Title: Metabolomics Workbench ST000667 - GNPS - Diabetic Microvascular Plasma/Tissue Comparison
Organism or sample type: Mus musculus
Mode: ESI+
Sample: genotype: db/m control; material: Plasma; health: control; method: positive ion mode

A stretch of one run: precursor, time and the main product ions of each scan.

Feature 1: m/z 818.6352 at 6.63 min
184.0742 14
760.5834 100
818.6243 23

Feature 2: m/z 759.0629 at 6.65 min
125.0003 2
184.0733 100
185.0760 9
740.6100 2

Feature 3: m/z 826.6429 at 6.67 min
184.0725 22
577.5187 4
685.5561 2
707.5245 2
766.5930 54
768.5861 100
784.5917 2
795.6172 3

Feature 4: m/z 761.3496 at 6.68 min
86.0980 3
125.0003 6
184.0737 100
185.0762 13
759.1339 4

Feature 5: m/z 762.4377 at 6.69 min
86.0985 2
125.0009 4
184.0741 100
185.0770 32
186.0782 11
760.1406 3

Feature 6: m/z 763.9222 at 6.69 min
124.9991 3
184.0739 100
185.0769 43
186.0778 32
187.0813 5
761.1412 4

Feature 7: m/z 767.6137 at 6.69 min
184.0737 7
341.3002 5
342.3094 4
578.5399 3
582.5546 3
584.5182 5
625.5077 4
625.5302 8
626.5239 100
708.5219 5
750.6014 2

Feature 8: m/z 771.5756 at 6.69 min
184.0738 79
185.0765 10
577.5203 4
599.4998 9
723.4900 14
723.5180 4
760.5832 100
761.5787 4
762.5978 6
763.5909 5
769.1149 2

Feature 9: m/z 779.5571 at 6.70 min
184.0699 2
184.0791 1
445.2791 1
478.3235 11
504.3447 16
577.5155 8
596.5157 2
638.4434 4
651.4380 7
720.5358 2
739.4504 3
760.6077 3
761.5837 3
777.0615 1
779.5598 100

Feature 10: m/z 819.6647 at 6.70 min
184.0735 17
185.0766 2
760.5833 10
761.5862 100
782.5650 5
786.5953 9
787.5989 6

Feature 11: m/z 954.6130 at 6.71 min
184.0731 10
760.5842 100
954.6065 25

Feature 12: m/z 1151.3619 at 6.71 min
184.0739 9
723.4822 12
759.6143 10
760.5823 100
760.6290 8
782.5493 70
782.5855 41
834.5704 8
835.6002 2
1151.3685 40

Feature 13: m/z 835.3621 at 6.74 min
86.0980 2
124.9998 5
184.0732 100
185.0761 10
832.9151 4

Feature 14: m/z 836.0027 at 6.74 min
86.0976 3
125.0000 8
184.0734 100
185.0762 30
832.9186 11

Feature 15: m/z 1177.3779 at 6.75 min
184.0746 17
185.0776 3
760.5833 100
761.5800 8
782.5583 6
782.5767 5
783.5701 4
786.5974 12
786.6323 3
808.5829 15
809.5701 2
810.5956 4
834.5990 56
835.6060 22
856.5883 4
1177.3751 8

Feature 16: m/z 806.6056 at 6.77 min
124.9995 1
184.0730 28
185.0772 1
505.3554 1
747.5606 1
748.5859 4
760.5849 22
761.5886 15
786.5999 7
806.5967 100

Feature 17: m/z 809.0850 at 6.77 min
146.9804 11
184.0734 21
603.5347 19
625.5154 74
626.5224 7
626.5577 3
667.5623 6
749.5067 100
750.5090 9
760.5856 11
761.5834 10
782.5695 14
783.5709 6
786.5970 4
787.5897 4
787.6144 5
788.6121 12
789.6050 6
809.0768 10

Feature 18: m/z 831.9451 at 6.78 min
184.0734 45
185.0773 3
786.5975 3
810.5995 97
811.6034 100
812.6144 4

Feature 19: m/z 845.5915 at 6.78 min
184.0733 12
786.6006 10
787.6044 100

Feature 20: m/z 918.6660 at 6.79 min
184.0746 11
860.3287 2
860.6169 100
918.6719 17

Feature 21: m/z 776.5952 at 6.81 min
184.0735 17
185.0762 1
387.2868 4
389.2969 1
390.2738 2
510.2864 1
579.5450 1
635.5355 12
748.5654 1
748.5877 1
749.5862 1
774.1871 1
776.5950 100

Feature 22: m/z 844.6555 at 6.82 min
184.0736 12
786.5981 100
844.6516 13

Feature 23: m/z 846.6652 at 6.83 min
184.0732 12
185.0762 2
787.6027 15
788.6054 100

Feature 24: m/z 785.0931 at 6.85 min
125.0008 8
184.0733 100
185.0777 10
185.1082 4
604.5922 17
782.5497 8

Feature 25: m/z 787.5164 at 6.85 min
86.0979 3
125.0003 9
184.0737 100
184.9624 4
185.0763 33
524.3715 3
525.3742 3
604.5372 2
785.0739 14

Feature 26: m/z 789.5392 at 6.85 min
124.9999 3
184.0736 100
185.0764 36
186.0783 24
187.0804 3
787.0803 4
787.5992 4

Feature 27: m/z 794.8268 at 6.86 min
184.0732 56
651.5362 7
652.5367 13
653.5403 100
786.5980 90

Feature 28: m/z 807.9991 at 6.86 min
184.0731 54
185.0757 4
786.5997 100
787.6021 99
788.6015 7

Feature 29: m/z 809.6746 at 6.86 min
146.9815 8
184.0732 79
603.5341 4
604.5375 16
625.5146 15
626.5192 71
649.5151 5
749.5051 14
750.5119 100
773.5105 5
786.5994 26
787.5994 5

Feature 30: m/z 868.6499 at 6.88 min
184.0736 11
810.5995 100
868.6493 18

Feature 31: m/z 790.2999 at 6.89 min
86.0972 2
124.9988 4
184.0733 100
185.0762 32
186.0779 23
187.0806 4
605.5449 4
733.5280 2
774.5931 5
775.5959 6
775.6189 2
776.5992 7
786.5956 19
787.6056 22
788.6026 5

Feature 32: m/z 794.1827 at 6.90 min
184.0728 4
651.5346 6
652.5367 100
653.5399 13
786.5961 3

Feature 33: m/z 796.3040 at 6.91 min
184.0733 27
185.0761 3
786.5985 59
787.6019 100
788.6044 55

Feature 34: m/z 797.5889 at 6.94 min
146.9827 1
184.0729 9
185.0748 1
592.5389 2
603.5214 1
603.5545 1
613.5109 1
614.5189 6
625.5173 3
628.5370 2
737.4999 1
738.5084 9
749.5072 4
786.5953 23
787.5938 2
788.6074 1
797.5883 100

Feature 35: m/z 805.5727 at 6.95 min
184.0748 17
185.0751 3
253.0853 1
502.3507 6
506.3539 2
603.5478 3
614.5157 2
622.5324 2
628.5312 1
738.5095 3
746.5137 2
746.5376 2
746.5603 3
746.5975 5
747.6088 54
761.4553 2
774.5685 4
774.6027 2
775.5979 3
775.6155 4
786.5815 5
787.5768 2
787.5992 2
796.5867 4
797.5881 3
805.5768 100

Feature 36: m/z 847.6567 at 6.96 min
184.0730 23
185.0769 5
186.0778 2
664.5378 4
787.6061 2
788.5184 4
788.6072 23
789.6081 100
810.5871 2
825.5851 2
836.6211 3

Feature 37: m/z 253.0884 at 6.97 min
59.0632 33
88.9365 3
114.9517 4
116.9685 83
134.9792 8
152.9902 3
195.0361 100
253.0915 7

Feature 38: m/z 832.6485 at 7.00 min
184.0732 12
649.5194 4
773.5086 5
774.5986 100

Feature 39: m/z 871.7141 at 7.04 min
184.0732 10
812.6136 9
813.6174 100

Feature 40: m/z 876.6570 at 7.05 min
184.0733 15
546.3428 3
693.4778 3
776.5247 3
813.6266 4
817.5034 2
817.5309 2
818.6038 100
834.5933 12
835.6002 7
836.6049 5
874.5858 5

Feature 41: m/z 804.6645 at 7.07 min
184.0725 16
385.2759 5
526.2958 2
663.5621 2
746.6059 100
784.5768 3
785.5814 2
804.6645 11

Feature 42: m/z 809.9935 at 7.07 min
146.9827 4
184.0726 23
579.5226 3
579.5556 2
601.5111 15
602.5128 6
626.5148 12
629.5475 5
651.5216 15
651.5473 2
652.5342 4
725.4947 3
725.5251 10
749.5051 3
750.5214 13
762.6053 5
763.6013 8
764.6183 3
775.5247 20
776.5654 5
784.5839 100
785.5746 9
785.6077 4
800.6302 4

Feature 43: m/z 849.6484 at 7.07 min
184.0733 43
185.0762 5
790.5966 3
790.6185 5
791.6150 100
835.6161 2

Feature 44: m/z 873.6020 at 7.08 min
184.0727 15
185.0770 4
186.0779 3
784.5851 4
813.6097 3
814.6161 22
814.6396 8
815.6293 100
856.5624 2

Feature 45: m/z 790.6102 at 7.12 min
184.0732 24
185.0762 1
605.5499 2
762.5979 15
763.6020 10
788.0702 1
790.6107 100

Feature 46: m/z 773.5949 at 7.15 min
184.0734 37
185.0770 4
579.5352 4
601.5183 9
632.5699 4
725.5089 12
762.5989 100
763.5998 3

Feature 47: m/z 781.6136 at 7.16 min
184.0712 1
492.3226 1
492.3461 4
579.5308 1
587.5551 1
598.5532 13
598.6391 1
640.5684 1
722.5437 21
762.5845 1
763.6042 1
781.6134 100

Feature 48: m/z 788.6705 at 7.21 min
86.0974 3
124.9996 8
184.0730 100
184.9616 4
504.3434 2
524.3685 6
605.5475 3
786.0816 18

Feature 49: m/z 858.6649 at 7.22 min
184.0722 16
800.6137 100
858.6583 64

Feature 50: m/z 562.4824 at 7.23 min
159.0812 12
201.0946 18
265.1766 2
471.3823 7
517.4594 100
527.4431 81
545.4544 7
562.4792 38

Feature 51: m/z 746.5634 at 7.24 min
116.9663 8
134.9775 2
184.0726 6
195.0357 89
534.5093 3
579.5320 30
744.1967 2
746.5638 100
